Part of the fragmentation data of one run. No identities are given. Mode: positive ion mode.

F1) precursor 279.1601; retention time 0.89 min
111.1486  5; 127.1370  8; 131.0922  13; 139.1773  8; 149.1226  38; 169.0998  4; 181.1680  11; 205.0967  100; 220.9757  24; 222.0880  7; 223.0608  6; 235.9557  12; 251.1165  6; 261.1513  22

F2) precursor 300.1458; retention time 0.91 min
164.9271  14; 213.1935  7; 222.2775  11; 240.1264  7; 243.2894  10; 255.2363  19; 258.2837  26; 259.1159  6; 268.2507  67; 281.1850  19; 282.2597  75; 283.2215  100

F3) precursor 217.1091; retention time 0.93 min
82.9144  4; 155.1191  100; 158.1045  14; 173.1971  77; 199.2098  98

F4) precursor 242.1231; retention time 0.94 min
116.0127  15; 142.1760  20; 154.1643  7; 225.2185  100; 227.0255  15

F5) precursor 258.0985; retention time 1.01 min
94.9208  2; 107.9032  1; 162.1876  2; 163.1891  2; 183.8284  2; 198.8031  2; 226.7547  2; 230.9641  2; 232.9292  2; 258.0970  100

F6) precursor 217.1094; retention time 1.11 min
111.1087  13; 129.0851  11; 155.1564  47; 157.1433  17; 173.1332  100; 199.2243  78

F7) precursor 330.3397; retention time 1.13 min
112.1277  1; 122.8751  1; 128.9544  2; 182.1042  1; 192.2337  1; 247.0365  1; 281.9866  1; 315.3474  2; 330.3374  100

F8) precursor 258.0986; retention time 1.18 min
144.9186  1; 168.9962  2; 207.9560  2; 209.1915  2; 215.8191  1; 258.0967  100

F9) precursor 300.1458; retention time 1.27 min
175.2263  14; 205.2517  26; 224.2668  23; 226.2611  28; 259.0410  8; 268.2935  100; 273.1813  23; 281.6892  38; 283.2543  37

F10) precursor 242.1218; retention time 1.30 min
124.1195  5; 141.0215  38; 167.1025  16; 182.1167  78; 196.2488  40; 198.1715  38; 206.2647  30; 207.2140  45; 224.1243  58; 225.1387  100

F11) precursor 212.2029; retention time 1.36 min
136.1795  55; 138.0826  10; 140.1209  21; 152.1432  15; 155.1856  8; 176.1867  13; 179.1236  100; 194.2003  13; 195.2065  63

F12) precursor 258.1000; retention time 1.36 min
91.0332  1; 144.9564  1; 145.8803  2; 166.0672  1; 258.0973  100

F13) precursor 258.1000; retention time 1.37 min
183.2225  24; 221.0553  11; 222.0977  58; 240.2940  100

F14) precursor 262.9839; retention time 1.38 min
105.0317  72; 112.9982  7; 134.8427  6; 165.1734  33; 170.9223  11; 181.1662  24; 199.2492  16; 221.0888  5; 222.0935  7; 227.1747  8; 244.3036  6; 245.2942  100; 246.2493  18

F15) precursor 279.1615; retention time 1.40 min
104.9818  38; 105.0537  35; 105.1234  38; 109.8810  36; 123.0880  38; 123.1327  42; 154.1956  37; 220.9724  100; 229.0694  43; 232.7478  49

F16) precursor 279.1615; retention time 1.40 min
147.1341  4; 149.0500  74; 153.0879  4; 165.1855  9; 205.1130  100; 221.1523  16; 251.9247  10

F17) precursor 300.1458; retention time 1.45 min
79.0992  6; 165.1083  14; 182.1121  18; 200.1815  10; 201.1962  17; 214.8262  10; 227.2634  10; 255.2048  37; 259.0939  37; 265.2047  12; 282.3016  100

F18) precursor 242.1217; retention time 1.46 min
69.0159  21; 110.9872  8; 142.0238  10; 197.1633  17; 207.0546  23; 224.2287  100; 225.2628  40

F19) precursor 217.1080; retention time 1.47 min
111.0961  8; 155.0645  67; 156.8729  15; 158.0585  16; 173.1349  61; 199.1415  100

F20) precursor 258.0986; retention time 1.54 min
120.1512  2; 194.8893  2; 258.0967  100

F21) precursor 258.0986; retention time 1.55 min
106.0897  24; 145.1229  23; 183.2329  9; 240.2410  100

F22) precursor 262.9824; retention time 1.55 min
105.0266  100; 109.0285  43; 121.0015  11; 128.8593  6; 148.9521  17; 151.0924  51; 163.0182  33; 179.1869  84; 181.0432  29; 203.1198  15; 209.0709  16; 219.0536  21; 222.1895  59

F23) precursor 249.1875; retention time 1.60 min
118.1384  7; 131.9687  10; 133.0959  21; 160.1795  16; 175.0457  8; 176.2146  100; 186.0834  7; 231.2365  16

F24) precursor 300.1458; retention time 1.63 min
106.0411  5; 109.0611  8; 123.0243  12; 200.1632  9; 219.0323  5; 226.1705  12; 238.1917  10; 240.2784  15; 264.2122  7; 268.3386  100; 269.2157  35; 271.2674  9

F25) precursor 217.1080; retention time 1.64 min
89.0583  7; 111.1067  25; 155.1235  68; 157.9538  10; 173.1417  73; 199.1317  100

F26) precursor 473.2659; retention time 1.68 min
153.1198  23; 193.2172  20; 207.1109  22; 283.1847  52; 356.8726  23; 380.1785  52; 384.9221  16; 390.0103  20; 391.0098  100; 414.1814  20; 415.3375  47; 445.1285  29; 455.1537  30; 456.3797  15

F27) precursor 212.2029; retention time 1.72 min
58.0144  11; 72.0927  61; 99.0484  5; 123.1626  7; 135.0428  43; 140.1463  31; 152.1981  90; 153.1589  49; 171.0990  10; 178.2122  36; 178.9228  36; 180.1206  16; 194.1168  58; 195.2156  100

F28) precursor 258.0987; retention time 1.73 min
92.0845  2; 108.9760  1; 120.9438  2; 209.2469  1; 258.0969  100

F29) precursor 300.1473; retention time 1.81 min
66.9756  6; 109.1382  18; 236.2656  15; 269.3193  25; 282.2551  67; 283.2657  100

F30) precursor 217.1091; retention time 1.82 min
111.0582  20; 116.0887  6; 129.0029  14; 132.9688  6; 143.1490  4; 155.0658  43; 158.0988  11; 173.0794  63; 181.1523  10; 189.0821  7; 195.1189  12; 199.0282  100

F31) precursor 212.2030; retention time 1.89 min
86.1090  100; 138.1108  43; 152.1936  60; 153.1808  54; 194.2258  13

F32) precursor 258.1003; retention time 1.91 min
105.1052  2; 121.8819  2; 129.9674  2; 224.0131  2; 228.0333  2; 242.9278  2; 258.0969  100

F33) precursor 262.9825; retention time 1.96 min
104.9927  14; 109.0786  8; 121.1248  7; 137.1368  20; 183.1379  15; 189.1620  14; 199.0899  6; 204.9505  16; 219.1897  11; 245.1715  100; 246.2092  35

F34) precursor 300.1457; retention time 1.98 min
172.1022  15; 226.1058  42; 231.0991  70; 241.2345  11; 283.3209  100

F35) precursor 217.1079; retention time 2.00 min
56.9241  6; 89.0921  4; 111.0026  18; 147.0775  6; 155.0984  78; 158.0436  14; 173.1824  100; 199.0604  74

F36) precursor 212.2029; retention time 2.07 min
121.8456  50; 141.1518  21; 142.1881  5; 152.1538  46; 171.0820  39; 178.1662  12; 179.0930  100; 180.1949  8; 194.2162  41; 195.2103  66

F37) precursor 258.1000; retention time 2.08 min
148.0453  2; 220.8072  2; 231.1110  2; 258.0970  100

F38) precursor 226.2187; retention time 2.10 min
72.0976  49; 140.1729  6; 150.1331  43; 152.0709  18; 154.1176  24; 166.1843  31; 168.1959  24; 180.1908  7; 185.1915  27; 193.2037  9; 194.9263  15; 196.1675  22; 208.2457  78; 209.1754  100

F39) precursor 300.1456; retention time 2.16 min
109.0952  14; 136.1709  15; 180.2220  6; 189.2360  23; 199.1017  16; 240.0796  11; 256.1468  30; 265.2391  15; 268.3035  100; 271.2482  13; 281.1696  12; 282.3123  37; 283.2826  85; 284.0657  14

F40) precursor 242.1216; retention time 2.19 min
80.9320  4; 99.0662  42; 136.1250  24; 184.2150  44; 201.1343  63; 207.0779  18; 212.2049  15; 225.2548  100

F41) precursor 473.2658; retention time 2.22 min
249.0418  25; 333.3595  68; 357.3028  55; 358.1173  22; 373.7415  64; 413.3106  38; 414.4309  51; 415.2581  79; 421.8364  40; 437.1241  25; 438.3017  22; 443.8346  100; 455.4222  61; 456.5101  62

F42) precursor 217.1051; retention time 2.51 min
72.0990  5; 111.1266  5; 128.9815  6; 129.9840  5; 155.1026  100; 157.9761  18; 173.0419  87; 175.9998  12; 199.1093  98

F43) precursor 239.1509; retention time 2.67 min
89.0526  42; 133.0410  100; 151.0715  8; 177.1183  24; 195.1948  9; 221.1559  12

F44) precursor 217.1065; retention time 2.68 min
83.0697  8; 125.0770  6; 129.0993  33; 155.0858  40; 156.1571  7; 158.1468  11; 173.1148  94; 199.2424  100

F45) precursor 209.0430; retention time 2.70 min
96.9417  4; 128.9539  17; 135.9885  3; 136.8506  3; 154.9203  3; 163.9844  16; 191.7877  3; 209.0421  100

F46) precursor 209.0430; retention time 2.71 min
72.0770  62; 147.1727  7; 153.1815  7; 163.9432  100; 191.2477  14

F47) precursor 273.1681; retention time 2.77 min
134.1391  17; 166.1017  13; 185.0754  25; 191.0615  7; 198.0243  15; 202.1588  11; 203.1853  17; 212.1595  29; 227.0993  11; 237.0255  20; 243.1237  20; 245.1635  19; 255.1208  100; 255.9115  20

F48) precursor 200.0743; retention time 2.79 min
106.9922  17; 139.1215  5; 140.0142  11; 142.0764  5; 156.2051  26; 159.0703  13; 170.9148  39; 182.1939  100

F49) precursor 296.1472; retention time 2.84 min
104.0721  6; 123.1494  11; 128.9974  27; 180.2030  4; 218.2725  5; 233.1428  12; 253.2805  15; 264.2847  22; 267.2942  10; 268.0514  14; 277.1603  7; 278.1920  26; 279.2046  100

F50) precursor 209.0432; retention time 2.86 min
109.1009  1; 127.0659  1; 128.9539  13; 131.1266  1; 135.9038  2; 135.9880  3; 163.9838  16; 167.8775  1; 182.1902  2; 200.0223  1; 209.0419  100

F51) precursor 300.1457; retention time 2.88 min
149.0799  7; 166.0425  6; 178.9508  5; 197.1244  6; 199.9650  4; 242.2168  8; 265.1590  4; 268.3148  27; 270.1160  6; 282.2389  54; 283.2152  100

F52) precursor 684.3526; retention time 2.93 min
296.0277  7; 341.0812  5; 355.0953  5; 429.0293  26; 520.2727  12; 564.3443  5; 626.2422  100; 639.3818  11; 652.2933  4; 666.6459  8; 667.4057  6; 672.8310  8

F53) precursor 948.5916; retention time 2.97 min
457.3506  9; 585.1630  18; 631.2026  19; 699.3020  7; 866.8927  7; 872.8922  9; 888.6705  23; 890.9986  8; 904.4470  29; 912.2673  26; 913.4023  100; 931.5729  93; 932.3524  35

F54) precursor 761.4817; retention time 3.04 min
184.0461  100; 185.1489  13; 282.9451  19; 505.1049  15; 506.2066  14; 625.3418  10; 676.2231  15; 678.3152  13; 689.5054  33; 703.2775  11; 718.0994  12; 731.4683  13; 733.2411  15; 735.0475  18

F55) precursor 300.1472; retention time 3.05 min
72.1020  7; 149.1345  14; 166.1026  13; 211.0697  13; 212.1742  6; 228.2502  14; 236.2771  10; 242.2804  9; 258.1891  7; 259.1143  7; 272.3026  6; 281.3459  46; 282.2781  100; 283.2986  97

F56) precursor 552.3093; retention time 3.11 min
233.0985  5; 270.1233  8; 401.3036  17; 493.3788  12; 494.3091  100; 517.3310  7; 520.4401  5; 534.5249  7; 535.4301  12

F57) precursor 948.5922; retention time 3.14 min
457.2140  20; 548.4213  33; 654.1863  27; 697.0325  19; 702.2458  50; 740.4333  36; 755.3946  35; 866.9391  26; 890.9268  57; 909.4350  23; 912.8083  30; 913.6608  100; 930.8882  58; 931.6216  70

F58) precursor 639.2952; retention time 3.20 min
398.7915  76; 450.4429  34; 521.4645  33; 552.3490  53; 557.0082  86; 579.2798  36; 581.3448  85; 595.2943  32; 601.5226  30; 603.2280  33; 609.3054  32; 620.5525  100; 621.3572  51; 622.1876  57

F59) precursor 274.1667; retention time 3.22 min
115.1058  5; 116.1365  16; 138.0359  5; 172.1560  100; 215.1538  5; 228.2797  16; 238.0244  7; 239.2007  14; 256.2164  25

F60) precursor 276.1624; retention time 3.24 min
68.0870  6; 116.1550  12; 168.1091  5; 171.1598  11; 172.2210  32; 173.0687  16; 180.1122  19; 206.2112  21; 217.2415  18; 218.1388  100; 220.1898  28; 244.2974  7; 258.1622  9; 259.1022  15

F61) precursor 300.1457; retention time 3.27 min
95.0854  1; 95.0910  1; 124.9794  1; 127.0290  1; 129.0726  1; 149.0602  15; 152.0171  6; 164.0173  3; 254.2127  3; 280.7621  1; 300.1454  100

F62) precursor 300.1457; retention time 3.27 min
149.1020  50; 151.1978  12; 152.0545  40; 164.0714  100; 171.1650  9; 184.0948  7; 218.1902  5; 226.1385  5; 239.2764  9; 253.2193  13; 256.1385  5; 271.2878  13; 282.2076  45; 283.2666  13

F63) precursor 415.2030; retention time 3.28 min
97.0837  10; 119.0597  100; 195.2249  13; 272.2527  8; 295.2744  14; 330.3943  7; 353.7655  12; 354.3960  13; 357.2059  26; 379.0867  10; 381.2876  11; 397.3110  58; 398.4236  14; 406.3680  11

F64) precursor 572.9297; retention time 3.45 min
316.9485  24; 318.8974  100; 555.4615  11

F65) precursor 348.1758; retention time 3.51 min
194.0969  14; 195.1001  1; 348.1754  100

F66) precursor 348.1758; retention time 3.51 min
147.1773  13; 192.1237  21; 194.1107  100; 221.0341  16; 242.2905  29; 243.2020  15; 244.3006  28; 248.0709  28; 288.1720  14; 290.2978  40; 302.2722  44; 330.2709  19; 338.7574  27; 340.3701  25

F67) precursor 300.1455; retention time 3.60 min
137.0446  8; 149.1121  15; 170.1624  7; 215.1604  13; 238.2966  26; 241.2509  12; 254.2097  42; 255.1367  73; 258.1713  29; 271.2686  10; 272.2460  12; 282.2626  100; 283.3034  55; 284.7349  13

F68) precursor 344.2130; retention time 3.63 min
282.2874  100; 283.2669  79; 298.2558  10; 327.3571  18

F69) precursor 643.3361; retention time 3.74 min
395.2832  39; 426.2129  33; 472.3431  70; 499.1364  42; 554.0259  32; 561.5140  41; 583.2150  100; 585.0992  70; 599.0991  36; 611.5933  36; 624.6655  44; 625.4819  41; 626.5557  39; 627.8295  44

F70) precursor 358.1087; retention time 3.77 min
125.0109  5; 178.1389  8; 210.0979  12; 240.2503  5; 249.2454  8; 266.2672  10; 271.1357  100; 284.1704  14; 302.2274  5; 317.0565  19; 323.3784  5; 340.0262  50; 340.7033  5; 341.3480  19

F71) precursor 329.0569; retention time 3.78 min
116.9845  9; 174.9990  29; 193.1469  6; 219.2493  10; 244.2677  7; 247.1550  11; 250.9425  26; 253.0466  100; 255.1778  22; 269.2447  9; 270.9995  25; 284.3133  20; 311.2559  29; 312.1973  11

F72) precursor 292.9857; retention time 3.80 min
59.0836  4; 121.0651  6; 132.9984  5; 137.1664  13; 234.9921  5; 237.1189  20; 274.3381  12; 275.2607  100

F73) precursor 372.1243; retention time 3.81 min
128.9558  11; 147.1320  14; 242.2498  9; 259.2077  20; 260.2179  32; 278.2126  9; 310.3769  100; 312.3726  11; 326.9614  8; 330.3997  9; 339.3835  20; 353.4144  29; 354.4035  67; 355.2890  21

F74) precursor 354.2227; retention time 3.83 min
103.0712  34; 118.0389  24; 130.0569  11; 175.1868  19; 200.1185  16; 242.0865  15; 272.0777  25; 281.1683  15; 295.1761  13; 316.2316  15; 317.2583  15; 319.3036  41; 336.2987  100; 337.2051  20

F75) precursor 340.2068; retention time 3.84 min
80.0272  7; 109.1367  7; 121.0049  4; 133.0674  6; 135.0445  8; 136.1381  8; 149.1748  7; 194.0759  100; 241.2726  8; 281.1983  4; 282.2779  6; 296.0944  7; 322.1885  35; 323.3083  80

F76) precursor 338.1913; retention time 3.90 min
115.1069  26; 136.0865  25; 149.1357  22; 194.2063  19; 195.2028  19; 221.2287  20; 233.2214  18; 235.2199  26; 249.2818  17; 277.2005  19; 302.2290  19; 303.3040  50; 320.3336  58; 321.3954  100

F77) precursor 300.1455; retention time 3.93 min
135.1308  8; 219.7555  9; 224.2531  14; 226.1423  18; 237.2231  4; 238.2049  33; 243.9646  10; 256.2950  13; 259.2308  9; 264.2408  47; 282.1093  100; 283.2466  56

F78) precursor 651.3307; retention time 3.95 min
305.7388  51; 314.9133  40; 328.2627  45; 449.7834  68; 536.6208  55; 560.8321  57; 567.1581  39; 569.1611  88; 592.3533  57; 593.3540  100; 615.4957  92; 616.4661  81; 633.5252  58; 634.4496  67

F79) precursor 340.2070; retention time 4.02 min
83.0708  7; 84.0339  11; 158.1295  10; 177.2155  9; 194.1037  100; 195.0380  9; 213.2734  7; 240.9426  16; 278.2948  6; 280.2799  11; 281.2712  18; 295.7749  9; 322.2515  60; 323.3163  50

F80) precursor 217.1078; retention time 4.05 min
147.0271  11; 155.0780  30; 158.1844  5; 173.1184  28; 182.1015  5; 199.1630  100

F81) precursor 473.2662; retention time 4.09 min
232.1382  20; 329.2902  20; 340.3194  12; 357.3329  34; 358.7310  20; 386.2085  22; 387.9613  14; 412.7526  21; 413.4391  20; 414.9375  35; 429.1094  13; 455.3927  35; 456.2694  100; 457.6782  15

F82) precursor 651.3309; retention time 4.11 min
184.0416  17; 443.3422  14; 470.3786  10; 489.3442  10; 566.2252  12; 569.2691  11; 582.7561  12; 591.1488  24; 592.5963  27; 593.2327  100; 616.4257  12; 632.5534  14; 633.4991  27; 634.5812  26

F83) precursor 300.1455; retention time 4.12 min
143.0207  11; 189.2128  9; 191.2437  6; 217.0338  8; 238.2475  100; 244.2388  7; 254.3055  7; 264.2064  5; 268.2731  24; 281.2737  26; 282.2563  47; 283.3297  48

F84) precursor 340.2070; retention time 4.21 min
161.1126  6; 194.1505  43; 200.0886  16; 252.2981  27; 268.8194  13; 281.2186  7; 282.2677  9; 293.3297  17; 295.2757  9; 305.2938  8; 312.3416  9; 322.2011  100; 323.3281  64; 323.9348  13

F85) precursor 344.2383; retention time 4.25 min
282.2725  26; 283.2458  100; 298.3111  7; 326.3937  33; 327.3071  38

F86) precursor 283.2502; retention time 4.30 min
133.1216  51; 153.0197  14; 165.1667  8; 177.1255  18; 201.0412  13; 205.2588  6; 209.1883  21; 225.0702  9; 237.1731  18; 245.3098  8; 251.2011  7; 265.2774  100; 266.1377  24; 267.0805  9

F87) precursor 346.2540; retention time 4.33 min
102.1181  5; 118.1511  10; 200.0580  44; 226.2355  5; 254.2688  11; 264.1735  31; 284.2578  100; 285.2351  70; 286.1519  8; 327.3222  65; 328.2835  20; 329.0851  5

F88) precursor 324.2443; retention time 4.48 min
97.0452  1; 118.1409  1; 142.9388  6; 156.9454  1; 158.9786  2; 194.1154  1; 260.2226  1; 324.2442  100

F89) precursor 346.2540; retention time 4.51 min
119.1566  8; 200.2455  49; 211.2267  12; 226.1348  10; 254.2774  79; 264.1236  100; 264.8709  10; 284.1363  21; 285.3474  9; 286.2624  25; 305.1784  24; 327.2964  28; 328.3032  28; 329.2397  8

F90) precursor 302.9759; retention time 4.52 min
166.9863  55; 197.9511  10; 198.9592  3; 220.9710  13; 271.1815  3; 302.9759  100

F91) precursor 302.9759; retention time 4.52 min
121.1571  9; 131.0528  21; 185.2003  6; 207.1040  22; 221.1188  99; 223.8640  9; 242.1383  25; 260.3291  17; 268.2597  24; 271.2319  62; 284.3498  99; 285.3254  100

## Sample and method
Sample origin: Homo sapiens
MS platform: LTQ Orbitrap Velos
Material: cells
Time: 48 h
Treatment: GFP plasmid
Strain: HEK293T
Title: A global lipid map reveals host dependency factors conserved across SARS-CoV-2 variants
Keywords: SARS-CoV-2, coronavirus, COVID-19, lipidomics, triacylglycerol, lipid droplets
